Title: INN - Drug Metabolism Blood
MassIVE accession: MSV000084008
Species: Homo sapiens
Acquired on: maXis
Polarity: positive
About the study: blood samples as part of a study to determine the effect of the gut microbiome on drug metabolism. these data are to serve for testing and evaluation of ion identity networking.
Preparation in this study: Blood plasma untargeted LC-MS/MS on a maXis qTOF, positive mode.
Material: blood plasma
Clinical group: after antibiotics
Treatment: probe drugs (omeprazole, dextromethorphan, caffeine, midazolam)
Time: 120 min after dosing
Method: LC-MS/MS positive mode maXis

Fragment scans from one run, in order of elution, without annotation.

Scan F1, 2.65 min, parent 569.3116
191.914 10 / 218.900 8 /
292.917 12 / 294.971 9 /
298.238 10 / 335.921 9 /
434.846 8 / 441.059 10 /
444.913 8 / 445.896 10 /
464.827 11 / 551.304 11 /
567.256 12 / 569.317 100

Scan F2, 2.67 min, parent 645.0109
270.985 51 / 378.877 56 /
489.883 59 / 501.278 49 /
514.345 95 / 522.905 59 /
546.925 80 / 550.775 54 /
558.851 85 / 559.675 46 /
566.891 59 / 571.192 85 /
600.740 56 / 642.054 100

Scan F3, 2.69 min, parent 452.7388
162.062 12 / 210.150 18 /
263.141 100 / 316.937 11 /
322.171 12 / 350.163 22 /
354.975 11 / 361.192 13 /
370.201 12 / 371.196 11 /
389.007 11 / 389.180 12 /
435.323 18 / 443.720 14

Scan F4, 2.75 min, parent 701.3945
83.021 7 / 230.079 6 /
302.110 8 / 305.248 7 /
325.159 9 / 425.075 6 /
504.966 7 / 525.380 7 /
555.232 7 / 601.006 6 /
644.011 100 / 659.985 7 /
697.381 7 / 701.397 25

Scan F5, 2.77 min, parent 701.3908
89.059 13 / 135.003 8 /
276.128 11 / 306.211 9 /
464.226 13 / 507.066 8 /
518.883 11 / 644.016 100 /
644.964 14 / 645.026 10 /
654.871 8 / 662.760 11 /
698.289 11 / 701.397 66

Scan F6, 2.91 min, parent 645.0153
223.147 49 / 282.806 25 /
363.189 38 / 366.810 25 /
412.303 44 / 418.888 24 /
424.757 31 / 431.292 41 /
456.822 29 / 474.921 31 /
504.304 35 / 542.071 36 /
595.196 36 / 645.015 100

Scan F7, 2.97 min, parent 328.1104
252.110 8 / 267.275 6 /
269.124 11 / 270.137 10 /
276.014 7 / 277.103 7 /
285.178 6 / 286.922 8 /
296.132 8 / 303.068 6 /
309.117 6 / 312.083 23 /
313.085 7 / 328.115 100

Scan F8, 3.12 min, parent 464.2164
90.972 5 / 123.108 5 /
237.110 7 / 273.132 6 /
288.171 7 / 292.164 6 /
297.123 26 / 308.990 5 /
314.134 5 / 332.955 4 /
359.097 5 / 373.158 5 /
462.365 5 / 464.218 100

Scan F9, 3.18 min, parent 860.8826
86.095 34 / 102.057 28 /
120.079 43 / 129.099 36 /
136.075 69 / 159.091 100 /
226.153 38 / 292.161 33 /
373.207 38 / 595.292 36 /
727.559 39 / 851.541 34 /
856.763 36 / 858.833 54

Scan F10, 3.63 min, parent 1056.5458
138.054 100 / 204.088 30 /
274.095 38 / 366.139 38 /
948.253 26 / 961.604 25 /
982.511 22 / 998.215 22 /
1031.831 22 / 1033.052 26 /
1034.292 28 / 1038.385 26 /
1046.574 23 / 1049.375 24

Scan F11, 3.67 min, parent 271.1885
85.100 4 / 151.109 4 /
202.087 5 / 225.913 4 /
226.185 4 / 228.911 3 /
254.914 6 / 271.190 100

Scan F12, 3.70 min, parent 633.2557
169.094 11 / 184.105 9 /
266.825 8 / 299.136 25 /
300.142 13 / 327.130 9 /
351.914 11 / 357.278 10 /
384.885 10 / 429.161 12 /
489.010 8 / 492.779 9 /
528.791 9 / 633.257 100

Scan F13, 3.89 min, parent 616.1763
131.087 10 / 247.943 8 /
271.204 7 / 323.087 9 /
349.000 9 / 412.903 9 /
459.874 8 / 519.247 12 /
540.012 9 / 540.285 8 /
557.160 23 / 558.014 12 /
558.180 8 / 616.175 100

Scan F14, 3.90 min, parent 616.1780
147.115 3 / 249.169 2 /
267.941 3 / 393.963 3 /
496.155 4 / 498.147 6 /
515.195 2 / 540.001 5 /
556.173 3 / 557.161 17 /
558.162 8 / 559.168 3 /
614.182 6 / 616.176 100

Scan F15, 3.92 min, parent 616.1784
329.959 2 / 496.151 1 /
497.152 2 / 498.151 10 /
499.149 2 / 528.130 2 /
555.163 2 / 556.098 1 /
556.169 2 / 557.162 17 /
558.170 5 / 559.174 1 /
614.179 9 / 616.178 100

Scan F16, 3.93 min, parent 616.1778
475.997 2 / 496.152 1 /
498.148 5 / 499.144 1 /
500.151 1 / 556.165 1 /
557.161 12 / 558.165 5 /
559.170 2 / 560.168 1 /
599.250 1 / 614.126 1 /
614.182 8 / 616.177 100

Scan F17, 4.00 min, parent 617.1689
255.217 7 / 289.939 8 /
309.953 11 / 455.994 11 /
476.851 7 / 497.142 9 /
498.153 31 / 524.782 8 /
540.001 16 / 557.164 100 /
558.166 18 / 559.159 8 /
614.181 45 / 615.190 23

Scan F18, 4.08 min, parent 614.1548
278.851 19 / 450.798 19 /
498.143 30 / 499.146 20 /
519.433 24 / 525.357 25 /
528.135 19 / 554.132 25 /
557.166 100 / 558.178 30 /
572.151 38 / 573.162 35 /
612.243 19 / 614.148 87

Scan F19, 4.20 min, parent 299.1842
90.974 8 / 139.076 12 /
162.908 9 / 173.129 11 /
215.927 6 / 233.897 9 /
253.173 5 / 299.182 100

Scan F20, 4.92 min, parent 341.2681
79.991 5 / 169.033 5 /
172.138 9 / 175.112 7 /
211.081 7 / 260.807 4 /
293.944 6 / 310.318 7 /
322.152 5 / 338.208 8 /
339.293 9 / 341.267 100

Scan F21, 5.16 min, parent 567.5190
282.277 20 / 299.308 15 /
311.148 15 / 329.170 17 /
342.122 14 / 386.777 17 /
393.178 13 / 543.311 18 /
549.507 34 / 550.523 19 /
564.416 14 / 565.251 13 /
565.564 36 / 567.516 100

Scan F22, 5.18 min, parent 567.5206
83.047 13 / 231.046 12 /
283.036 11 / 299.306 13 /
310.306 18 / 312.919 13 /
331.301 11 / 369.040 15 /
508.702 11 / 546.311 16 /
549.504 21 / 551.529 13 /
565.573 20 / 567.516 100

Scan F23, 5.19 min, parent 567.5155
170.993 14 / 193.113 11 /
211.828 10 / 299.310 11 /
327.332 23 / 328.342 12 /
399.121 11 / 442.816 12 /
525.270 18 / 532.459 10 /
549.525 16 / 550.509 30 /
565.572 21 / 567.518 100

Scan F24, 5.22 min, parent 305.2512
95.083 10 / 131.087 13 /
135.114 11 / 136.076 13 /
147.111 13 / 163.136 10 /
177.132 10 / 191.785 11 /
193.124 13 / 220.143 10 /
222.159 9 / 287.234 10 /
298.886 11 / 305.253 100

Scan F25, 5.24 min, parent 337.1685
170.992 12 / 185.009 9 /
187.007 13 / 189.006 16 /
191.004 10 / 199.002 21 /
221.053 8 / 225.044 13 /
226.052 8 / 235.102 9 /
239.058 13 / 335.146 13 /
335.235 9 / 337.169 100

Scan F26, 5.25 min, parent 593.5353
137.132 8 / 209.001 8 /
245.068 9 / 314.769 9 /
412.214 9 / 498.726 7 /
506.564 9 / 550.307 8 /
575.523 62 / 576.427 8 /
576.528 15 / 590.868 8 /
591.441 16 / 593.539 100

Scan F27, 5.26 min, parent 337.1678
143.000 11 / 170.997 17 /
174.990 11 / 185.010 13 /
189.005 17 / 191.002 11 /
195.068 22 / 199.025 15 /
225.016 16 / 225.041 11 /
229.037 11 / 239.056 25 /
335.156 14 / 337.168 100

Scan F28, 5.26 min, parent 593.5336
135.115 11 / 152.043 6 /
279.232 11 / 323.232 9 /
337.176 6 / 353.263 7 /
493.452 8 / 551.315 6 /
575.517 23 / 576.519 16 /
577.521 9 / 590.456 8 /
591.381 7 / 593.532 100

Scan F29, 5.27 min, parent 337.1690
172.993 11 / 185.011 33 /
186.018 13 / 189.003 35 /
199.029 14 / 209.009 13 /
211.029 17 / 217.043 15 /
225.040 17 / 229.027 12 /
239.061 21 / 241.060 20 /
335.156 23 / 337.168 100

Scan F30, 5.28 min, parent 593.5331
133.107 14 / 212.012 10 /
213.151 10 / 223.056 12 /
223.087 12 / 330.786 10 /
337.158 10 / 477.247 11 /
479.380 10 / 575.524 53 /
576.534 19 / 577.518 15 /
590.424 12 / 593.533 100
